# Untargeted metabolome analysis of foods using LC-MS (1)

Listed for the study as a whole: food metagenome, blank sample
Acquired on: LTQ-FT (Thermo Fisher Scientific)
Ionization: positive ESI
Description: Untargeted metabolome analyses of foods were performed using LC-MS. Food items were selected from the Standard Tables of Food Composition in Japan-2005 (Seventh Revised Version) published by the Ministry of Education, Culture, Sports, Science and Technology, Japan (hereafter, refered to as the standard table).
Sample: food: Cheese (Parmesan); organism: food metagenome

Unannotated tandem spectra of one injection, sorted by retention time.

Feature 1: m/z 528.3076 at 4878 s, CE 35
388.420: 100%; 387.371: 42%; 511.403: 6%; 510.322: 3%

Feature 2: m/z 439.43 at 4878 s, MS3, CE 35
211.119: 100%; 155.164: 22%; 221.185: 17%; 127.077: 14%; 238.922: 11%; 154.515: 10%; 183.089: 9%; 257.250: 9%; 229.491: 4%; 136.994: 4%

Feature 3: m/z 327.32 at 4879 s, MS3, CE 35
155.017: 100%; 95.162: 25%

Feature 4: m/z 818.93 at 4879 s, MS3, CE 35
682.977: 100%; 468.262: 34%; 604.484: 22%; 800.781: 8%; 330.191: 7%; 758.420: 7%

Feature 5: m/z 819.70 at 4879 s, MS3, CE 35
261.768: 100%; 682.846: 56%; 436.842: 44%

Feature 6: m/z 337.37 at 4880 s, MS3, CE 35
245.235: 100%; 263.280: 36%; 175.175: 25%; 147.048: 19%; 132.924: 18%; 123.093: 14%; 117.036: 12%; 120.919: 12%; 203.110: 11%; 135.224: 11%
145.071: 10%; 107.072: 9%; 163.002: 9%; 149.247: 8%; 319.410: 8%; 189.255: 7%; 164.313: 7%; 185.016: 7%; 177.075: 7%; 110.898: 7%
221.382: 6%; 172.837: 6%; 301.455: 5%; 181.195: 5%; 207.240: 5%; 130.918: 5%; 153.231: 4%; 168.991: 4%

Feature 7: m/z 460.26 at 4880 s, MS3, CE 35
416.996: 100%; 263.311: 95%; 245.200: 46%; 306.426: 36%; 442.126: 25%; 404.175: 14%; 221.029: 13%; 337.424: 11%; 155.054: 10%; 399.278: 8%
386.029: 7%; 165.184: 6%; 143.426: 5%; 277.022: 5%; 432.455: 3%

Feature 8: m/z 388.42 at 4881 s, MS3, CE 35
119.919: 100%; 174.152: 99%; 226.384: 97%; 145.253: 72%; 175.277: 70%; 158.095: 70%; 213.370: 69%; 314.670: 57%; 133.085: 53%; 287.362: 53%
160.151: 51%; 176.297: 49%; 204.603: 46%; 134.244: 45%; 183.208: 44%; 332.050: 44%; 137.199: 40%; 285.310: 39%; 146.022: 38%; 171.324: 34%
201.195: 34%; 296.292: 34%; 114.865: 31%; 172.121: 30%; 131.744: 30%; 151.256: 27%; 230.911: 25%; 161.233: 22%

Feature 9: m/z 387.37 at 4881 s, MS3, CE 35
161.205: 100%; 225.237: 78%; 169.022: 52%; 213.076: 42%; 187.275: 41%; 226.361: 26%; 117.060: 25%; 261.276: 20%

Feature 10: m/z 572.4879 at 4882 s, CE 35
439.436: 100%; 327.337: 57%; 383.444: 26%; 411.371: 22%; 355.344: 19%; 299.241: 12%

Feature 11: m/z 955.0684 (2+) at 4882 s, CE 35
818.939: 100%; 1636.759: 74%; 1479.933: 48%; 1364.856: 35%; 937.074: 30%; 1207.755: 27%; 682.986: 25%; 1888.926: 24%; 1895.334: 19%; 1395.651: 19%
622.513: 16%; 1140.707: 15%; 1667.656: 15%; 882.557: 14%; 1243.599: 13%; 613.504: 13%; 1083.722: 12%; 887.129: 12%; 1909.194: 12%; 1026.574: 10%
935.282: 10%; 864.728: 9%; 825.153: 9%; 834.597: 9%; 1308.978: 9%; 1364.241: 8%; 1123.446: 8%; 664.977: 8%

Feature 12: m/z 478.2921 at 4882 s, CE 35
337.286: 100%; 460.244: 78%; 417.027: 3%; 306.265: 2%; 461.165: 2%
